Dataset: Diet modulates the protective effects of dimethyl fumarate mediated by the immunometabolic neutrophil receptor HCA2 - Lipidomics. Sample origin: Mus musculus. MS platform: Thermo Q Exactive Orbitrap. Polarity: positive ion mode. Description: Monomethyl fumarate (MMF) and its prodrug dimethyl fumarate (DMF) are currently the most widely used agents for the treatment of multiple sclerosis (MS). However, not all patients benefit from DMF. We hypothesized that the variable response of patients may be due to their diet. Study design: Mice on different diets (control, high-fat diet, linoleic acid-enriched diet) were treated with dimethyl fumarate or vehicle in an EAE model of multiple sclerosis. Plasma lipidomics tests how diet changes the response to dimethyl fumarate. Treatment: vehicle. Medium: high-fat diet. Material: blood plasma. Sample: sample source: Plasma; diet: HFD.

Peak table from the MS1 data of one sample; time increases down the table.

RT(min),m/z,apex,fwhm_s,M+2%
7.89,881.513,9.2e6,11,-
7.89,903.496,2.9e6,11,-
7.89,1736.080,1.6e6,11,35
7.89,958.664,1.4e6,28,-
7.89,1194.823,1.2e6,21,-
7.89,936.653,1.1e6,22,-
7.89,802.591,7.4e5,37,-
7.89,1721.070,5.3e5,26,-
7.94,1610.109,8.3e6,15,-
7.94,1538.111,7.3e6,15,47
7.94,1641.085,6.6e6,11,51
7.94,738.541,4.7e6,15,-
7.94,1560.094,4.3e6,11,-
7.94,1663.070,3.4e6,11,-
7.94,1685.049,1.9e6,11,-
7.94,1648.080,1.4e6,14,-
7.94,715.575,1.4e6,18,-
7.94,1219.830,1.3e6,29,-
7.94,1183.325,9.4e5,28,-
7.94,1635.583,7.9e5,19,-
7.94,1574.605,6.7e5,22,-
7.94,1698.571,5.9e5,11,-
7.99,872.536,8.5e6,19,16
7.99,1667.105,7.4e6,13,56
7.99,1195.329,5.2e6,13,-
7.99,586.437,5.1e6,13,-
7.99,820.523,4.1e6,19,-
7.99,1208.333,2.7e6,15,-
7.99,1586.613,2.7e6,13,-
7.99,1711.069,2.5e6,16,79
7.99,1599.116,2.2e6,13,-
7.99,805.052,2.1e6,13,-
7.99,1654.094,1.9e6,32,41
7.99,1599.615,1.8e6,11,-
7.99,1208.836,1.6e6,22,-
7.99,718.537,1.3e6,19,-
7.99,1637.592,1.3e6,13,-
7.99,1648.588,1.2e6,9,-
7.99,1629.094,1.1e6,10,-
7.99,745.478,1.1e6,16,-
7.99,794.057,9.6e5,13,-
7.99,1363.014,9.5e5,16,-
7.99,1626.084,9.2e5,27,-
7.99,714.506,8.3e5,16,-
7.99,790.572,8.0e5,19,-
7.99,1673.082,6.8e5,18,-
7.99,573.487,5.8e5,18,-
7.99,1766.054,5.2e5,13,-
7.99,840.618,4.7e5,22,-
8.04,885.546,7.5e6,13,18
8.04,764.522,6.2e6,13,-
8.04,907.529,5.6e6,13,23
8.04,1638.146,5.4e6,13,66
8.04,1689.084,4.2e6,16,88
8.04,1550.111,2.8e6,13,51
8.04,1660.128,2.6e6,13,92
8.04,929.510,2.1e6,13,-
8.04,810.596,1.5e6,10,-
8.04,1572.095,1.5e6,13,93
8.04,1546.079,1.4e6,13,-
8.04,940.523,1.0e6,22,-
8.04,914.637,9.1e5,22,-
8.04,1258.311,6.9e5,13,-
8.11,878.566,8.2e6,25,-
8.11,852.557,4.5e6,13,-
8.11,779.605,3.6e6,16,-
8.11,790.534,3.4e6,16,-
8.11,777.588,2.1e6,13,-
8.11,857.516,1.7e6,13,-
8.11,835.531,1.3e6,13,-
8.11,841.616,1.3e6,19,-
8.11,889.525,1.1e6,19,-
8.11,946.554,7.3e5,13,-
8.11,817.050,6.3e5,22,-
8.11,844.585,5.7e5,10,-
8.11,256.299,3.3e5,25,-
8.16,764.558,1.4e6,34,-
8.16,866.623,1.3e6,22,-
8.16,801.582,6.9e5,25,-
8.21,623.503,9.4e6,15,-
8.21,601.518,8.8e6,15,-
8.21,1493.882,6.4e6,12,35
8.21,1498.837,4.9e6,15,41
8.21,839.552,4.4e6,15,-
8.21,882.599,3.6e6,16,-
8.21,816.549,3.2e6,15,-
8.21,883.532,1.7e6,12,-
8.21,822.526,1.5e6,16,-
8.21,1605.087,6.6e5,38,-
8.21,841.555,6.2e5,25,-
8.21,892.626,5.3e5,12,-
8.21,871.115,5.2e5,12,-
8.21,881.578,3.4e5,12,-
8.21,690.541,2.9e5,12,-
8.26,766.534,9.7e6,12,-
8.26,740.558,9.0e6,15,-
8.26,816.588,7.5e6,15,-
8.26,846.521,6.6e6,12,-
8.26,714.542,1.6e6,12,-
8.26,848.577,6.5e5,12,-
8.31,827.599,7.6e6,20,-
8.31,740.522,5.8e6,12,-
8.31,1560.096,2.6e6,12,-
8.31,922.552,2.2e6,15,-
8.31,814.538,9.6e5,9,-
8.31,1549.092,5.4e5,22,-
8.36,766.573,8.6e6,16,-
8.36,1610.108,8.1e6,13,-
8.36,896.534,6.9e6,27,-
8.36,1599.113,2.8e6,20,-
8.36,649.517,2.3e6,12,-
8.36,1702.094,1.9e6,30,-
8.42,1623.619,7.0e6,14,-
8.42,1975.407,6.4e6,14,-
8.42,1550.108,5.4e6,14,-
8.42,2015.911,5.1e6,11,-
8.42,807.673,4.3e6,18,-
8.42,1576.127,4.0e6,17,53
8.42,1232.835,3.6e6,21,-
8.42,790.577,3.1e6,21,-
8.42,2429.680,2.7e6,14,-
8.42,1220.339,2.6e6,14,-
8.42,1974.396,2.0e6,25,-
8.42,2415.677,1.8e6,18,-
8.42,1575.116,1.7e6,14,-
8.42,2071.390,1.1e6,18,-
8.42,1571.112,8.1e5,18,-
8.48,1572.625,7.7e6,21,-
8.48,1634.614,7.3e6,14,-
8.48,1985.892,7.0e6,14,-
8.48,2037.391,6.6e6,14,-
8.48,2388.672,5.9e6,14,-
8.48,1934.898,5.8e6,20,-
8.48,1987.394,5.4e6,14,-
8.48,2439.663,5.0e6,14,-
8.48,2390.672,4.6e6,14,-
8.48,685.561,4.5e6,14,-
8.48,1987.899,4.1e6,14,-
8.48,1582.614,4.1e6,14,-
8.48,1571.621,3.9e6,14,-
8.48,2027.908,3.8e6,14,-
8.48,1231.333,3.6e6,18,-
8.48,2028.416,3.4e6,14,-
8.48,1584.621,3.3e6,14,-
8.48,716.554,3.0e6,18,-
8.48,1640.594,2.6e6,14,-
8.48,1179.835,2.5e6,14,-
8.48,2417.693,2.4e6,14,-
8.48,2443.691,2.1e6,14,-
8.48,1652.088,1.4e6,24,-
8.48,769.479,1.3e6,18,-
8.48,2025.391,1.0e6,14,-
8.54,1513.098,5.5e6,27,-
8.54,776.577,4.6e6,18,-
8.54,1999.405,3.6e6,14,-
8.54,1998.898,3.5e6,21,-
8.54,1636.627,3.5e6,18,-
8.54,2050.388,2.8e6,18,-
8.54,2454.676,2.5e6,14,-
8.54,844.512,2.4e6,26,-
8.54,1428.122,2.3e6,14,-
8.54,1596.125,2.1e6,18,-
8.54,1244.343,1.4e6,27,-
8.60,1653.093,4.1e6,21,-
8.60,1558.131,3.4e6,21,-
8.60,1647.620,2.2e6,18,-
8.60,1233.846,1.9e6,21,-
8.66,599.502,8.5e6,14,-
8.66,742.570,2.2e6,25,-
8.71,794.566,9.4e6,14,-
8.71,796.581,4.6e6,18,-
8.71,1539.113,4.4e6,14,-
8.71,826.594,3.9e6,14,-
8.77,1586.611,8.9e6,14,-
8.77,1976.900,5.4e6,36,-
8.77,1485.138,3.3e6,14,-
8.77,1655.108,2.5e6,14,-
8.77,793.556,1.8e6,17,-
8.83,783.668,7.5e6,14,-
8.83,623.503,6.6e6,14,-
8.83,1965.900,5.4e6,11,-
8.83,2356.678,4.8e6,11,-
8.83,2365.174,1.6e6,14,-
8.83,1643.166,1.4e6,25,-
8.90,1592.595,4.2e6,14,-
8.90,575.502,3.3e6,21,-
8.90,2307.678,3.2e6,28,-
8.95,1526.129,9.6e6,14,-
8.95,2381.682,9.4e6,14,-
8.95,2384.704,8.6e6,11,-
8.95,2395.190,8.0e6,11,-
8.95,2382.181,8.0e6,11,-
8.95,1588.627,7.2e6,14,-
8.95,2372.193,6.8e6,14,-
8.95,1979.403,6.8e6,14,-
8.95,790.539,5.5e6,21,-
8.95,1990.900,5.3e6,14,-
8.95,1605.095,5.2e6,18,-
8.95,2362.682,2.6e6,14,-
8.95,2332.684,2.3e6,41,-
